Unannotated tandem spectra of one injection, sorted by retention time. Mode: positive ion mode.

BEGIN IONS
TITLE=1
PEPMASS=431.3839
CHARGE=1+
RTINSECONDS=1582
95.0204 4
107.0401 3
131.0027 5
147.0082 3
149.0435 5
163.0684 9
173.0596 29
181.0681 3
191.0926 7
198.1260 5
208.0781 4
209.1189 13
226.1319 8
227.2053 3
228.1591 19
242.8397 3
244.0759 100
386.3247 4
END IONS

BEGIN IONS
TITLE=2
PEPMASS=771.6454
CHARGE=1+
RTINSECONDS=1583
221.0832 100
228.0035 26
244.2179 34
295.1627 28
327.2823 33
385.1729 38
459.4132 24
541.3601 24
544.5239 46
584.3206 28
605.4589 31
653.6467 28
674.0170 37
713.1010 56
749.0387 30
753.9801 47
754.6799 37
763.1174 64
END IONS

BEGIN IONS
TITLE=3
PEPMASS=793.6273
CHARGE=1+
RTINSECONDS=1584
221.1989 5
250.1554 16
266.1176 8
362.3821 6
406.3827 11
408.2480 100
606.6640 4
607.8346 6
608.7446 18
673.7302 6
695.7579 5
705.6874 7
731.5873 5
735.6390 7
746.6963 5
749.6679 6
775.4102 18
776.2471 6
END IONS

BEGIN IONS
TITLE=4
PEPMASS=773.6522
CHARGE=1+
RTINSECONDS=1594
184.0415 43
221.0713 33
369.1842 26
370.1703 25
376.2496 30
404.3022 23
502.7634 33
530.6048 100
546.5880 60
547.4196 24
615.4915 38
619.5311 36
699.6337 58
711.6392 28
713.2167 34
727.6840 62
756.6760 48
757.4872 27
END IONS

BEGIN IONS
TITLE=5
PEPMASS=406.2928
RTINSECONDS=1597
248.1689 62
249.0950 3
266.1839 100
267.1248 6
389.3871 2
END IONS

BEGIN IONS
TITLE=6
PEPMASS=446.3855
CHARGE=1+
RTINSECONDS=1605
101.0540 6
177.0463 10
223.2082 5
256.2240 9
308.2896 9
341.2592 5
361.4170 5
388.2367 6
389.3383 6
391.3021 6
401.3973 19
405.2517 8
410.4765 6
428.3397 49
429.2653 56
430.2307 100
431.1575 21
438.1691 15
END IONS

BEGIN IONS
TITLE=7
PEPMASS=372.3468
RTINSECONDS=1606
88.1021 5
102.0024 9
106.0244 20
115.9980 37
186.9990 9
283.2527 13
291.2532 5
312.3491 6
314.2895 5
315.2097 4
327.3416 4
330.1465 4
336.3555 51
337.4022 14
354.3320 100
355.4210 78
356.1303 98
357.1761 20
END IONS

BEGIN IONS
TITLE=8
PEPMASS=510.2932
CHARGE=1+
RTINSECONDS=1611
167.8987 8
449.3374 100
450.3095 9
492.5539 4
493.5863 3
END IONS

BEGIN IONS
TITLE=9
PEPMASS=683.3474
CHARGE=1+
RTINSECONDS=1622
369.1825 8
429.2036 3
571.2745 6
627.3269 100
628.3290 3
638.3790 11
655.3967 3
674.5283 20
END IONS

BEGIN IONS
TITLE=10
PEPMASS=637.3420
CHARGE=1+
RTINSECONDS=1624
165.0313 22
229.0990 3
239.0838 3
241.0626 9
297.1253 15
337.0247 3
353.1880 100
393.0872 4
525.1561 5
525.2232 23
581.2029 7
581.2847 72
637.3422 57
END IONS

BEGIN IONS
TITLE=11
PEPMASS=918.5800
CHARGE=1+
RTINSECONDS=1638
255.1830 26
301.1615 23
315.2938 2
441.4570 7
455.4062 50
501.3118 53
529.3575 2
637.4802 9
641.5709 23
655.5541 30
701.4574 100
783.5353 7
831.7601 6
834.3531 2
841.6727 36
901.7651 5
END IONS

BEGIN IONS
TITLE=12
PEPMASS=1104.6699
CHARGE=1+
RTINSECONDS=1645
255.1135 27
301.1397 9
441.3471 12
455.3284 40
487.2852 20
501.3088 9
627.4251 6
641.4731 27
655.4558 12
687.3883 65
769.5461 7
815.4619 8
827.5968 16
841.5500 35
887.4785 100
969.8128 13
1027.6688 28
1087.4314 13
END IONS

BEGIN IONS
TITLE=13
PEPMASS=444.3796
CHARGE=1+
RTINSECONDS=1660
188.1207 100
295.3499 4
313.2900 3
342.0206 4
356.3734 4
357.1560 3
359.2542 3
359.9104 4
381.4290 4
384.4645 5
387.1717 6
401.2549 3
402.0995 3
409.2308 5
410.4210 3
426.3765 26
427.4302 24
429.1884 36
END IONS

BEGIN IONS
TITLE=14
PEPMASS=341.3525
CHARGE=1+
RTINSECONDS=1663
106.0606 4
106.0643 4
128.9536 40
142.8645 4
186.9590 6
216.8819 5
223.2255 5
229.7716 5
234.9187 8
296.2946 67
324.9910 9
335.8338 5
341.3535 100
END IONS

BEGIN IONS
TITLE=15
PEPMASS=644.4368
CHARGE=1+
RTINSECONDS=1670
187.0177 8
227.0373 8
241.1511 92
255.2420 6
373.2117 16
427.2851 100
441.4137 4
445.4394 2
555.4462 6
571.7775 2
573.3120 21
626.3960 4
627.5616 23
END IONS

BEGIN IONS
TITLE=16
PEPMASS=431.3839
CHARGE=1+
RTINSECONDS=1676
131.0178 3
163.1080 12
173.1008 21
175.0996 6
181.1274 7
191.1458 6
193.1370 8
198.1427 12
209.1590 11
211.1566 6
226.1899 9
227.1337 14
228.1737 60
229.2445 4
244.1389 100
245.1422 4
272.2356 6
340.3842 5
END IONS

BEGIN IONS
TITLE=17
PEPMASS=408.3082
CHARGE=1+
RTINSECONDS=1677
135.8633 16
220.1614 32
221.1251 100
222.2041 31
248.1964 8
249.1552 43
250.1669 88
266.1505 76
273.2721 11
294.1174 33
295.1099 5
334.3049 13
347.3807 9
350.9857 5
362.3284 95
363.3995 8
390.3922 18
391.4131 16
END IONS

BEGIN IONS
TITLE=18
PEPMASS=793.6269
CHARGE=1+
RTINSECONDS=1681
220.1574 5
221.0898 13
222.1428 2
249.1404 3
250.1326 13
266.1858 7
362.3391 13
407.4070 9
408.3259 100
608.6862 5
692.4531 2
695.6862 2
723.9832 4
733.4994 2
735.5932 3
775.6219 2
END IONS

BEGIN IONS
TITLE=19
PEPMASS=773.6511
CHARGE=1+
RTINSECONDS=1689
184.0984 94
244.2118 42
295.1667 66
296.1076 60
363.1811 53
369.2304 43
370.1998 62
404.9868 51
530.4952 68
546.5719 77
655.3975 41
666.3201 43
697.2092 70
699.5806 59
714.7245 52
727.8143 54
741.8827 58
756.3980 100
END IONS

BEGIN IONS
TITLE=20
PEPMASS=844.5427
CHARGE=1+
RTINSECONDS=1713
187.0209 2
201.1053 2
241.1689 39
255.1455 12
387.2615 11
427.3212 25
441.2950 57
515.2926 8
569.4346 3
573.3972 16
627.3894 100
628.0464 2
641.5134 4
659.6541 10
755.6374 9
773.5168 4
827.6371 4
END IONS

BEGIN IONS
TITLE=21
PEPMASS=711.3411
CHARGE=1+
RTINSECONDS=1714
241.2174 12
242.1308 5
255.1880 3
369.2437 15
404.2937 3
442.3692 2
447.2538 3
508.6969 6
575.6438 2
602.2618 22
602.9951 17
653.3381 100
692.6332 2
693.6264 5
694.4993 3
END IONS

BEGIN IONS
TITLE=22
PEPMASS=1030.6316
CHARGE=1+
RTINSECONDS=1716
241.1363 29
255.1793 7
373.2371 5
387.2182 5
427.3990 29
441.3761 25
515.3334 3
573.3312 14
613.4542 21
627.4540 58
641.5892 4
701.5129 14
755.5081 10
759.4297 18
813.5446 100
827.6048 4
941.6738 12
1012.9808 2
END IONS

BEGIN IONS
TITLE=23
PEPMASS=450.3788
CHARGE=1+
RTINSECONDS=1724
85.0621 3
96.9741 2
126.8941 9
144.9204 25
162.8778 19
179.9905 11
397.3927 4
415.3053 3
433.2527 100
END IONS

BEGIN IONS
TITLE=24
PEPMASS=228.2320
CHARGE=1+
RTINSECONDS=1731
88.0253 3
97.1238 4
111.1215 2
116.0571 2
128.0629 3
129.0624 3
151.1040 3
168.0812 2
169.1324 2
175.1868 40
193.1132 100
210.1375 27
211.1178 98
212.0812 3
END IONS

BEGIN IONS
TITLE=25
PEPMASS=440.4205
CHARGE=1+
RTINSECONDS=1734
183.1803 8
193.2215 9
241.2076 75
255.1726 22
320.3038 10
351.4022 21
352.3082 11
355.0969 10
358.3888 14
369.3846 25
380.2951 20
381.3871 15
382.4359 20
383.2502 14
384.2907 19
404.3078 15
405.3469 17
423.4413 100
END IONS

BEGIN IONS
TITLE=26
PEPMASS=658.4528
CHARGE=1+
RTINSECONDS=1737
201.1284 5
241.1945 86
255.1483 23
387.2375 11
441.3096 100
455.3848 8
569.3237 5
587.3805 19
641.3103 25
END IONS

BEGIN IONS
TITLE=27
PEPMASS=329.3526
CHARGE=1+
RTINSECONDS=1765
98.1335 8
98.9839 100
114.9486 8
115.9557 9
117.9744 7
128.9531 13
161.1311 16
183.0612 10
187.1122 19
207.8166 9
226.8859 18
255.1194 11
269.1903 12
282.7707 10
301.3270 10
311.7814 8
329.3546 8
END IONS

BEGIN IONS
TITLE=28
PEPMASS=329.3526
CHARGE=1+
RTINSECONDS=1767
174.8497 11
183.0170 9
187.1370 19
245.0525 9
247.0421 9
251.0218 68
251.9674 8
252.9399 79
253.9792 10
255.2166 13
257.3132 7
269.0811 19
270.1135 13
283.2281 19
287.2304 10
301.3555 51
311.3055 100
312.2438 30
END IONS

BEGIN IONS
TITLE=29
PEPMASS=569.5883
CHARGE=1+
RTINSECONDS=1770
128.9535 4
135.0807 3
284.2949 50
285.2982 100
286.3013 50
551.3006 3
END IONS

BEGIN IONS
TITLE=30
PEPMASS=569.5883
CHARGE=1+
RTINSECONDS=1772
284.3333 54
285.3100 100
286.3105 56
END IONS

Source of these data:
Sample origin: Homo sapiens
Instrument: LTQ Orbitrap Velos
Sample: method: lipidomics, positive mode; treatment: icMERS-CoV infection; material: Calu-3 2B4 cells; time: 12 hours
Study: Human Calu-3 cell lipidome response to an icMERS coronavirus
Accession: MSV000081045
